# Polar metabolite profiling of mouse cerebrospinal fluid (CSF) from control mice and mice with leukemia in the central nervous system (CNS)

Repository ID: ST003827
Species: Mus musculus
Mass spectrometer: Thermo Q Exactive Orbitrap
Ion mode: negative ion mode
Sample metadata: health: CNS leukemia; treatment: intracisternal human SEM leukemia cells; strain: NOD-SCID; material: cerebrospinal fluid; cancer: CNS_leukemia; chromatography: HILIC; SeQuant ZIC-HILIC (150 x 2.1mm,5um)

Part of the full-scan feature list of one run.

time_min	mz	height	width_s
2.85	115.040	3.2e6	8
2.85	364.062	2.0e6	32
2.85	178.985	1.2e6	22
2.85	295.010	1.1e6	19
2.85	149.994	9.3e5	61
2.85	226.036	8.8e5	22
2.85	413.943	7.8e5	20
2.85	219.078	6.0e5	45
2.85	127.051	5.1e5	16
2.85	289.057	4.6e5	32
2.85	446.939	4.5e5	50
2.90	123.056	4.2e6	18
2.90	223.036	1.5e6	18
2.90	123.010	8.0e5	14
2.90	121.983	7.4e5	75
2.90	126.012	5.4e5	16
2.90	447.004	4.2e5	44
2.93	115.040	3.2e6	11
2.93	136.994	2.0e6	88
2.93	468.954	1.6e6	18
2.93	310.003	1.6e6	13
2.93	122.995	1.4e6	83
2.93	166.054	1.0e6	116
2.93	549.951	8.3e5	25
2.93	335.041	7.0e5	17
2.93	213.041	6.2e5	43
2.93	124.003	6.0e5	75
2.93	148.023	5.0e5	62
2.93	84.009	4.9e5	93
2.93	222.973	4.7e5	5
2.93	186.041	4.3e5	29
2.93	212.057	4.2e5	51
2.96	220.019	4.6e6	72
2.96	224.978	3.0e6	63
2.96	188.986	1.8e6	10
2.96	179.046	1.6e6	38
2.96	465.073	1.2e6	14
2.96	179.989	9.9e5	69
2.96	136.040	9.0e5	78
2.96	98.025	9.0e5	16
2.96	180.996	8.7e5	69
2.96	101.061	7.6e5	22
2.96	133.995	7.5e5	72
2.96	265.036	7.2e5	14
2.96	483.036	6.0e5	25
2.96	72.009	4.7e5	11
2.96	349.480	4.2e5	17
2.98	141.019	2.4e6	32
2.98	178.985	1.2e6	21
2.98	143.035	9.6e5	21
2.98	165.997	9.5e5	77
2.98	116.035	8.6e5	14
2.98	174.997	4.9e5	78
3.01	99.009	4.0e6	13
3.01	241.083	2.5e6	15
3.01	117.056	2.3e6	6
3.01	122.003	2.2e6	80
3.01	209.009	1.7e6	13
3.01	209.003	1.3e6	8
3.01	151.998	9.6e5	73
3.01	138.002	6.3e5	35
3.01	453.026	6.0e5	12
3.01	165.993	6.0e5	70
3.01	225.052	5.2e5	16
3.01	222.971	5.0e5	26
3.01	195.030	5.0e5	24
3.03	348.978	1.3e6	17
3.03	327.036	5.2e5	21
3.04	125.036	3.8e6	16
3.04	241.036	1.9e6	16
3.04	229.036	9.8e5	16
3.04	232.988	4.9e5	10
3.04	219.176	4.7e5	104
3.04	261.062	4.0e5	19
3.06	742.956	1.4e6	22
3.06	166.051	1.1e6	18
3.06	194.046	9.3e5	26
3.06	370.973	8.6e5	18
3.06	346.981	7.0e5	23
3.06	149.000	6.8e5	22
3.06	211.025	6.4e5	19
3.06	563.020	6.0e5	16
3.06	192.013	4.5e5	27
3.06	339.038	4.5e5	3
3.08	407.002	3.9e6	28
3.09	165.019	7.7e5	21
3.09	399.058	4.8e5	19
3.09	190.054	4.0e5	18
3.12	339.029	1.6e6	21
3.12	239.020	5.0e5	35
3.14	366.971	1.2e6	16
3.14	397.948	1.6e6	21
3.14	139.051	1.3e6	19
3.14	371.018	4.5e5	20
3.17	315.036	1.2e6	14
3.17	195.041	1.1e6	24
3.17	449.012	7.7e5	27
3.17	307.068	6.2e5	23
3.17	442.933	5.8e5	19
3.17	270.062	5.6e5	22
